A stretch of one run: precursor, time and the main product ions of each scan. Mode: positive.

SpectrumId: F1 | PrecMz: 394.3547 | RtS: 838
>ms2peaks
62.9515|65;
117.0761|65;
125.0049|62;
127.9647|85;
134.0947|101;
141.0273|62;
159.9831|65;
167.1081|68;
185.0086|69;
187.0256|70;
189.0181|62;
192.1108|68;
210.1372|79;
225.1371|76;
290.0963|68;
324.2315|64;
357.1740|75;
394.3532|1000
END

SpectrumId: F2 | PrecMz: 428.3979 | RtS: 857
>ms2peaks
138.1396|70;
158.9644|85;
172.1289|85;
175.0385|62;
176.0754|87;
177.1699|60;
183.0037|61;
203.0696|94;
230.1608|75;
231.0950|65;
233.0832|69;
242.1015|62;
272.0316|68;
287.2411|60;
312.2976|99;
426.3008|113;
426.3759|68;
428.3982|1000
END

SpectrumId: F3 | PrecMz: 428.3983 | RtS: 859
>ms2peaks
101.0732|59;
158.9657|127;
176.0658|46;
177.1621|45;
195.0658|45;
206.1662|51;
233.0816|73;
251.1384|46;
255.0667|64;
259.1299|48;
316.0359|49;
330.1775|47;
358.8578|60;
359.1629|47;
371.2539|51;
399.3585|49;
413.3748|50;
428.4008|1000
END

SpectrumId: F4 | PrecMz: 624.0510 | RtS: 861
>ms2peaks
331.9643|27;
351.9691|26;
393.9810|41;
415.9826|25;
455.9993|50;
476.0071|29;
478.0008|84;
540.0206|156;
541.0188|20;
558.0316|54;
622.0465|1000;
624.0493|24
END

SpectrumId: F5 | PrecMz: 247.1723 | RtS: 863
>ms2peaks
107.0609|88;
108.0669|89;
124.0902|1000;
125.0904|88;
148.0889|198;
149.0983|63;
162.0907|114;
163.1019|68;
165.1188|88;
166.1057|91;
176.0950|73;
182.1230|63;
184.1648|79;
185.0480|65;
206.1465|80;
210.8854|82;
215.1618|57;
245.0958|76
END

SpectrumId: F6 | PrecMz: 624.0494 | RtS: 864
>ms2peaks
331.9617|21;
393.9819|28;
413.9878|35;
415.9805|28;
455.9985|29;
476.0081|28;
478.0005|64;
540.0208|124;
558.0300|52;
622.0464|1000;
624.0511|32
END

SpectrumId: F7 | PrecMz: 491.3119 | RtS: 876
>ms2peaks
107.9762|188;
116.0536|205;
148.9894|139;
158.9672|291;
168.0414|202;
187.0004|141;
211.1313|150;
227.0913|197;
227.1182|144;
253.0455|144;
261.9768|163;
327.2355|172;
385.1403|144;
430.1826|147;
463.2200|147;
489.3079|224;
489.4286|219;
491.3154|1000
END

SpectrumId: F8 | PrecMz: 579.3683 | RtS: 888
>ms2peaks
170.0940|141;
177.0784|151;
184.0928|138;
209.9262|133;
217.0886|133;
238.9615|174;
258.9968|174;
269.8214|156;
327.2312|146;
344.8629|143;
345.0408|148;
373.2423|228;
443.3441|135;
493.2466|194;
507.2961|153;
532.4576|171;
577.3805|179;
579.3674|1000
END

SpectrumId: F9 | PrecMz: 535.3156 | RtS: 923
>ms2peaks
158.9612|185;
162.9978|118;
183.1109|98;
184.8878|127;
273.0855|118;
291.9601|120;
305.1620|96;
318.7871|111;
381.7854|100;
394.1059|96;
395.2472|100;
400.2461|98;
401.1414|120;
406.0973|123;
487.3235|103;
495.4530|100;
533.3061|252;
535.3142|1000
END

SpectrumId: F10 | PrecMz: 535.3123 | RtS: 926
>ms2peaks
90.9727|95;
140.0438|95;
158.9607|220;
171.1366|126;
175.0252|93;
208.0216|118;
233.0768|106;
256.9243|100;
288.9248|98;
289.1174|120;
322.9172|95;
366.0234|102;
437.8510|115;
491.2586|104;
492.2813|98;
494.0216|113;
533.3278|118;
535.3112|1000
END

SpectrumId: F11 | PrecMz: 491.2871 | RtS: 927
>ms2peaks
139.0342|131;
169.0033|85;
184.8905|88;
187.0262|97;
188.9014|182;
190.0150|109;
201.9035|107;
203.0603|104;
271.1379|95;
276.0103|92;
279.3192|106;
321.2310|133;
358.1299|100;
358.3029|93;
481.8278|95;
489.2960|199;
489.3449|152;
491.2851|1000
END

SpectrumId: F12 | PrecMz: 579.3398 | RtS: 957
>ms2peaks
116.0526|170;
131.0274|121;
158.9583|135;
243.1068|121;
252.8379|111;
255.0457|137;
271.0800|125;
275.0808|116;
311.1123|142;
327.2209|116;
343.1025|111;
354.9821|113;
374.2137|154;
376.9897|123;
454.2076|118;
467.1516|132;
510.3474|137;
579.3384|1000
END

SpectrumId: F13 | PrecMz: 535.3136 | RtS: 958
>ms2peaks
90.9769|95;
158.9603|223;
158.9785|99;
162.0454|181;
162.9987|103;
184.0679|92;
199.0534|122;
226.9434|97;
238.8884|97;
283.0805|101;
344.6954|99;
349.1902|105;
353.2320|122;
399.2347|111;
475.1081|111;
489.3069|137;
533.3055|126;
535.3183|1000
END

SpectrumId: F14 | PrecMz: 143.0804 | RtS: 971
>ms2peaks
101.0691|193;
102.0836|86;
103.9547|433;
105.0267|49;
121.9648|1000;
131.9586|220;
143.0824|80
END

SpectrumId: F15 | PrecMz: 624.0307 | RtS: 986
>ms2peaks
331.9533|20;
393.9691|41;
413.9756|25;
455.9857|26;
475.9915|41;
477.9878|49;
540.0052|125;
558.0150|47;
622.0295|1000;
624.0319|23
END

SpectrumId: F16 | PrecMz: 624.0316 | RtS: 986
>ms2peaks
331.9539|21;
393.9697|32;
413.9738|23;
455.9860|24;
475.9923|34;
477.9873|52;
540.0047|127;
558.0144|44;
622.0291|1000;
624.0303|24
END

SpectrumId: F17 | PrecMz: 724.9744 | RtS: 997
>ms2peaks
110.0689|211;
136.0714|185;
152.0559|189;
227.1166|164;
538.0816|148;
547.3942|150;
582.0159|320;
591.7560|152;
602.1199|154;
637.9337|211;
683.9611|170;
684.9538|203;
691.9406|164;
701.9609|1000;
702.9588|244;
703.9576|637;
711.9553|353;
711.9974|168
END

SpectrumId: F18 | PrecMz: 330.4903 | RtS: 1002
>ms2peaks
172.8598|479;
186.8977|205;
190.8715|1000;
190.9122|149;
200.8672|327;
202.8726|376;
208.8818|328;
209.8860|252;
218.8686|162;
220.8682|174;
226.8910|751;
227.8936|154;
236.8813|160;
246.8606|204;
247.8631|291;
264.8727|362;
282.8783|312;
283.8788|176
END

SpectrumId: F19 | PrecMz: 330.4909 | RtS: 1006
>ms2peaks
156.8697|329;
156.8900|272;
157.8968|174;
172.8619|798;
173.8674|231;
180.8866|210;
190.8708|1000;
191.8787|168;
200.8673|536;
201.8702|265;
202.8693|384;
208.8797|748;
218.8667|314;
223.9509|181;
226.8934|528;
246.8582|438;
254.8856|207;
264.8704|550
END

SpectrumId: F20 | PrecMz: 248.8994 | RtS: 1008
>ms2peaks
113.9621|302;
114.9611|107;
115.9587|1000;
124.0879|169;
133.9697|364;
147.9404|128;
148.0904|121;
152.9481|112;
156.8923|123;
163.9788|118;
164.9174|144;
168.9283|112;
174.8978|218;
185.9206|148;
186.8771|111;
209.9386|120;
212.9315|148;
226.8858|162
END

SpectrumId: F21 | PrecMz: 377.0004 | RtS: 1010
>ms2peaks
113.9628|225;
115.9583|1000;
151.0181|189;
229.9263|187;
229.9802|155;
234.9078|171;
243.0600|245;
244.9572|193;
290.9176|327;
291.9374|183;
311.9439|227;
313.1422|167;
313.8249|179;
331.2191|384;
331.9475|167;
333.1514|261;
335.1622|277;
356.2026|167
END

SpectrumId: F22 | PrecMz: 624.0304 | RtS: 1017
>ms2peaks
393.9684|31;
455.9845|21;
475.9911|29;
477.9878|49;
540.0037|117;
558.0142|36;
622.0287|1000;
624.0304|25
END

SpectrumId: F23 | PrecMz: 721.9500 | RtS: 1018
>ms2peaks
90.9002|142;
152.0545|211;
282.8813|211;
308.8586|153;
362.8023|153;
466.4956|162;
512.6506|155;
539.0406|171;
574.6332|155;
582.0199|220;
582.6471|153;
588.0912|160;
622.0258|189;
637.9591|175;
681.9553|173;
683.9442|377;
701.9560|1000;
711.9388|218
END

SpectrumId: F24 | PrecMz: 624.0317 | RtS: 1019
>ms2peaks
393.9687|26;
455.9853|22;
475.9917|26;
477.9872|45;
540.0042|112;
558.0144|38;
622.0287|1000;
624.0325|23
END

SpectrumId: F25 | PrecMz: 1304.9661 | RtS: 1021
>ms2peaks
278.8984|40;
281.0337|46;
335.1667|58;
538.7222|40;
582.4839|40;
622.0264|55;
637.9361|46;
683.9479|92;
684.0567|43;
685.9391|71;
701.9603|1000;
702.9699|189;
703.9564|448;
704.9581|139;
711.9446|119;
713.9459|117;
1029.6066|60;
1304.9740|97
END

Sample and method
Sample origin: Homo sapiens
MS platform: maXis
This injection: method: aqueous extract, maXis; material: gastrointestinal mucosal biopsy or stool
Title: Human dataset
Tags: Human, Gastrointestinal tract
Repository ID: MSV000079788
